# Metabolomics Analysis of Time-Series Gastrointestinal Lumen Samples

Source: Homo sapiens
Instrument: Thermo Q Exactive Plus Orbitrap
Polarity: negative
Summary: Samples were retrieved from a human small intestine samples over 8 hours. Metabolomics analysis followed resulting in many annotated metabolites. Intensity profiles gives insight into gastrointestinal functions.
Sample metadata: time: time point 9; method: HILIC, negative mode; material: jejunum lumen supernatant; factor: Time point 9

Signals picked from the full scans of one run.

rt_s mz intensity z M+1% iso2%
565 519.2041 1.2e5 1 20 -
565 262.1036 1.1e5 1 7 -
565 365.1077 7.5e4 - - -
565 501.7357 1.2e5 2 65 -
566 75.0072 1.5e5 - - -
566 132.8663 1.9e5 - - -
566 388.1459 1.3e5 1 14 -
566 503.1604 3.6e5 1 20 5
566 303.1301 3.1e5 1 10 -
566 639.2171 2.9e5 1 29 9
566 539.1372 1.4e5 1 25 33
566 697.2032 9.5e4 1 33 -
567 319.1249 1.6e5 1 12 -
567 273.1197 1.4e5 1 12 -
567 261.0720 3.6e5 1 11 -
568 304.1141 1.9e5 1 12 -
568 387.1134 1.5e5 1 19 -
568 341.1078 1.5e5 1 11 -
568 116.9269 1.3e5 - - -
569 134.0413 3.6e5 - - -
569 274.1037 5.1e5 1 10 -
569 96.9680 2.1e5 - - -
569 89.0229 3.5e5 - - -
569 135.0284 5.6e5 - - -
569 78.9575 8.8e4 - - -
570 134.0413 3.6e5 - - -
570 132.0287 2.8e5 1 5 -
570 112.9841 3.9e5 - - -
570 132.8663 1.9e5 - - -
570 113.0228 1.0e5 - - -
570 116.9270 1.3e5 - - -
570 334.1246 1.2e5 1 11 -
570 317.1090 8.6e4 - - -
571 112.9841 3.7e5 - - -
571 246.0722 2.0e5 1 8 -
571 135.0284 6.1e5 - - -
571 289.1146 1.1e5 - - -
571 78.9575 1.0e5 - - -
571 134.0412 3.2e5 - - -
571 215.0662 1.9e5 1 9 -
572 96.9680 2.5e5 - - -
572 439.1315 1.0e5 - - -
573 259.1039 3.2e5 1 12 -
573 335.0739 1.5e5 - - -
573 420.1725 1.4e5 1 18 -
573 383.1183 3.7e5 1 16 4
573 290.0985 3.0e5 1 10 -
573 371.1183 2.6e5 1 16 -
573 100.9321 1.3e5 - - -
573 545.1497 1.1e5 1 26 -
574 133.0127 2.8e5 - - -
574 292.1142 1.9e5 1 9 -
574 331.9832 1.7e5 1 17 -
574 722.2464 9.9e4 1 28 -
574 617.1533 8.2e4 1 20 -
574 503.1604 5.6e5 1 24 5
574 695.2239 4.1e5 1 26 -
574 639.2177 3.9e5 1 22 -
574 261.0720 2.1e5 1 12 -
574 683.2242 1.2e5 - - -
574 697.2027 1.0e5 1 31 -
574 243.0612 9.0e4 - - -
574 61.0187 8.5e4 - - -
575 677.2724 1.9e5 1 24 -
575 171.0398 1.8e5 - - -
575 663.2616 1.7e5 1 27 -
575 411.1987 1.4e5 1 17 -
575 658.2301 1.3e5 1 30 -
576 255.1090 4.3e5 1 11 -
576 179.1406 3.8e5 - - -
576 174.1000 2.6e5 - - -
576 347.2150 2.5e5 1 13 20
576 138.1250 2.1e5 - - -
576 156.0763 1.7e5 1 11 -
576 521.3261 1.6e5 1 20 27
576 316.1249 1.2e5 1 18 -
576 354.2590 9.9e4 - - -
576 89.0228 3.4e5 - - -
576 158.0858 2.7e5 - - -
576 260.0880 2.6e5 1 14 -
577 241.0908 1.9e5 - - -
577 116.0239 9.0e4 - - -
577 369.1969 8.7e4 - - -
578 355.0870 9.4e4 - - -
580 245.0882 4.6e5 1 8 -
580 211.0825 2.5e5 1 14 74
580 248.0879 3.1e5 1 9 -
580 191.1044 1.4e5 - - -
580 133.0491 1.3e5 - - -
580 351.1559 1.1e5 - - -
580 87.0072 1.0e5 - - -
580 346.1245 9.8e4 - - -
580 318.0932 7.7e4 - - -
581 319.1248 3.8e5 1 13 -
581 149.0440 3.6e5 - - -
581 146.1001 2.7e5 - - -
581 332.0308 2.4e5 1 13 -
581 193.0586 2.3e5 - - -
581 409.1210 1.1e5 1 10 -
581 209.0655 9.2e4 - - -
